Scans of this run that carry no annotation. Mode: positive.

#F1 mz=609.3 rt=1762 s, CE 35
577.3 25
448.2 97
436.3 12
397.2 100
368.2 10
365.2 13
236.1 7
195.2 13

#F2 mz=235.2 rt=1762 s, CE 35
86.1 100

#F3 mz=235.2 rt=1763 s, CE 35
86.1 100

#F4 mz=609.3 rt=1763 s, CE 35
577.3 27
448.2 100
436.2 13
397.2 99
368.3 10
365.2 13
236.2 7
195.1 14
174.2 3

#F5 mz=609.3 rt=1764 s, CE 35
577.3 25
448.2 100
436.3 13
434.3 3
397.2 97
368.3 10
365.2 12
236.1 8
195.2 14

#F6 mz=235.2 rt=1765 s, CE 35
86.1 100

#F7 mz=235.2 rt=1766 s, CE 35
86.1 100

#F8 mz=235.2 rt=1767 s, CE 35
86.1 100

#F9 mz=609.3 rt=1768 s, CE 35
577.3 26
448.2 99
436.2 12
397.2 100
368.3 10
365.3 12
236.2 8
195.2 13

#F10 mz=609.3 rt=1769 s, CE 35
591.2 3
577.3 26
448.2 98
436.2 13
434.2 3
397.2 100
368.3 12
365.2 12
236.2 6
195.1 13

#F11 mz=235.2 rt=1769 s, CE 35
86.1 100

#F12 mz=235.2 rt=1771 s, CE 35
86.1 100

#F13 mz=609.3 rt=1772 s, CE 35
592.3 3
591.3 3
577.4 22
448.2 100
436.2 14
434.3 4
397.2 99
368.2 12
365.2 13
236.1 7
195.1 13

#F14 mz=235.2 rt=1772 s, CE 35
86.1 100

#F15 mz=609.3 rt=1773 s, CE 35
577.3 25
448.2 100
436.2 13
397.2 98
368.2 10
365.2 13
236.2 7
195.2 14

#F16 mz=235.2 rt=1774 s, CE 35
86.1 100

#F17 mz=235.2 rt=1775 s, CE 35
86.1 100

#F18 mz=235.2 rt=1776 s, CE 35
86.1 100

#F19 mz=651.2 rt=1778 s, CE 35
633.1 100
615.1 72
597.1 57
585.1 23
567.2 14
561.1 12
553.1 4
543.2 4
531.1 4
513.2 9
445.1 8
427.1 60
409.2 15

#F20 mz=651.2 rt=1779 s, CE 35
633.1 100
615.1 70
597.1 54
585.1 23
567.1 14
561.2 12
553.2 5
543.2 4
531.1 4
513.2 9
445.0 7
427.1 61
409.2 16

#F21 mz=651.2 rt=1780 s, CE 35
633.1 100
615.1 72
597.1 57
585.1 22
567.1 14
561.1 12
553.2 4
543.1 4
531.1 4
513.1 9
445.1 7
427.1 62
409.1 14

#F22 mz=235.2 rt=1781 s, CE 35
86.1 100

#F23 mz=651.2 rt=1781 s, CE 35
633.1 100
615.2 73
597.1 55
585.1 24
579.1 3
567.2 13
561.2 13
553.2 4
543.2 4
531.1 3
513.1 9
445.1 8
427.1 63
409.1 16

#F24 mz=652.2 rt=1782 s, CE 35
634.1 100
616.1 71
598.1 60
586.1 24
580.1 3
568.1 15
562.1 11
554.2 3
544.2 4
532.2 4
514.2 7
446.2 5
428.1 47
427.1 18
410.1 12
409.1 4

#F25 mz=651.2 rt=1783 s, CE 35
633.1 100
615.1 66
597.1 57
585.1 22
567.1 13
561.2 12
553.1 4
543.2 4
531.1 4
513.2 10
445.2 8
427.2 67
409.1 15

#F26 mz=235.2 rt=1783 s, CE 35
86.1 100

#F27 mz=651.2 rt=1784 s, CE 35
633.2 100
615.1 74
597.1 58
585.1 25
579.2 3
567.2 14
561.1 12
553.1 5
543.2 4
531.1 4
513.1 9
445.1 9
427.1 68
409.1 16

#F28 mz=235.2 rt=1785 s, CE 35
86.1 100

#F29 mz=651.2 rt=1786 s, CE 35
633.1 100
615.1 73
597.1 59
585.2 24
579.1 3
567.2 16
561.1 15
553.1 5
543.2 5
531.1 4
513.1 10
445.1 8
427.2 69
409.2 16
379.1 3

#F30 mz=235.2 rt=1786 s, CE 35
86.1 100

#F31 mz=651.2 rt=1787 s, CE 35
633.1 100
615.1 72
597.2 57
585.1 24
567.1 14
561.1 14
553.1 5
543.2 5
531.1 4
513.1 10
445.2 8
427.1 69
409.2 15
379.1 3

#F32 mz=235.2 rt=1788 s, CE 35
86.1 100

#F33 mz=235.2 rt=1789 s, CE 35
86.1 100

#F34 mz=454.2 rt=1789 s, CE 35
419.1 5
275.0 100
257.1 31

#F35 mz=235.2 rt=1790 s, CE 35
86.1 100

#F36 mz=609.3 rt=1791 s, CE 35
592.2 3
577.3 24
448.2 100
436.2 13
434.2 3
397.2 93
368.2 10
365.2 13
236.1 7
195.1 14

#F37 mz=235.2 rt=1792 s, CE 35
86.1 100

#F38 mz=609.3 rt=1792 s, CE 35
577.3 24
448.2 99
436.2 13
397.2 100
368.2 11
365.3 13
236.2 7
195.2 13

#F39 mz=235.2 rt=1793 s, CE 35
86.1 100

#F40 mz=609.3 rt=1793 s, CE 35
591.2 3
577.3 29
448.2 100
436.2 14
434.3 3
397.3 95
368.2 11
365.2 13
236.2 7
195.1 14

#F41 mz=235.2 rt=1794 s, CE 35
86.1 100

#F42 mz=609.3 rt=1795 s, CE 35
577.3 26
448.2 100
436.1 13
397.2 98
368.3 11
365.3 11
236.2 7
195.1 14

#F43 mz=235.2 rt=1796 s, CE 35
86.1 100

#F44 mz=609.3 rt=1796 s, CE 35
577.3 25
448.2 94
436.2 12
397.3 100
368.3 8
365.3 14
236.2 7
195.1 13

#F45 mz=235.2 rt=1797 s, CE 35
86.1 100

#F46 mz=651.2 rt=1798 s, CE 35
633.1 100
615.1 39
597.1 12
543.1 17
511.2 4
493.2 3
469.2 7
451.1 4
445.2 15
427.2 5

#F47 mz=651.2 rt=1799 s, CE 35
633.1 100
615.1 37
597.1 11
543.1 17
511.1 4
493.2 3
469.2 7
451.2 5
445.1 15
427.2 5

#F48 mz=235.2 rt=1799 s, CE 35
86.1 100

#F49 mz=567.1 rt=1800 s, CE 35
549.1 4
361.1 4
319.1 100

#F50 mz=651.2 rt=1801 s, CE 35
633.1 100
615.1 37
597.1 12
543.1 18
511.2 4
493.2 3
469.1 7
451.1 4
445.1 15
427.2 5

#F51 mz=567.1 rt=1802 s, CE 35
549.1 4
361.2 3
319.1 100

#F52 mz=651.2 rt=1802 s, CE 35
633.1 100
615.1 37
597.1 11
543.1 18
511.2 4
493.2 3
469.2 8
451.2 4
445.1 14
427.2 5

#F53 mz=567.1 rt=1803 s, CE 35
549.1 4
361.1 3
319.1 100

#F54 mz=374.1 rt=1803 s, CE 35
338.9 100
321.0 42
320.3 9
303.1 13
266.1 7
249.1 14
248.2 9
235.0 10
231.1 20
230.3 3
217.1 20
199.1 9
195.0 8
189.1 5
171.1 5
145.0 5
127.0 29

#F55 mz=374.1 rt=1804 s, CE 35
338.9 100
321.1 44
320.4 13
303.1 15
266.0 8
249.0 15
248.2 10
234.9 11
231.0 22
217.1 23
199.1 10
195.0 8
189.1 6
175.1 3
171.1 9
145.1 4
127.0 30

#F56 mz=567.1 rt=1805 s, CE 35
549.1 4
361.1 3
319.1 100

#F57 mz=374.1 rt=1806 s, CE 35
338.9 100
320.9 50
320.2 5
303.0 14
266.0 8
249.1 15
248.2 10
234.9 9
231.0 23
217.1 17
213.0 3
199.2 10
194.9 13
189.1 5
175.2 4
171.2 7
157.1 3
127.0 28

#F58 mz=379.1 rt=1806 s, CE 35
335.1 100
317.2 3
311.1 8
310.1 3
293.1 5

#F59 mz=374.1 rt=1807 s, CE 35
338.9 100
321.0 48
320.3 8
303.0 16
266.0 8
249.0 13
248.2 11
234.9 11
231.0 24
217.1 21
213.0 3
199.1 10
194.9 12
189.0 6
175.1 4
171.2 7
145.1 4
127.1 31

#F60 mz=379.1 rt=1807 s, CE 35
335.1 100
317.1 3
311.0 8
310.0 3
293.2 6

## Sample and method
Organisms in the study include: Glycyrrhiza glabra, Glycyrrhiza pallidiflora, Glycyrrhiza uralensis
Instrument: LTQ-FT (Thermo Fisher Scientific)
Run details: tissue: leaf; organism: Glycyrrhiza uralensis; isolate: KDRI2022_SE34_GU0001
Study: Comparison of leaf metabolits among Glycyrrhiza species
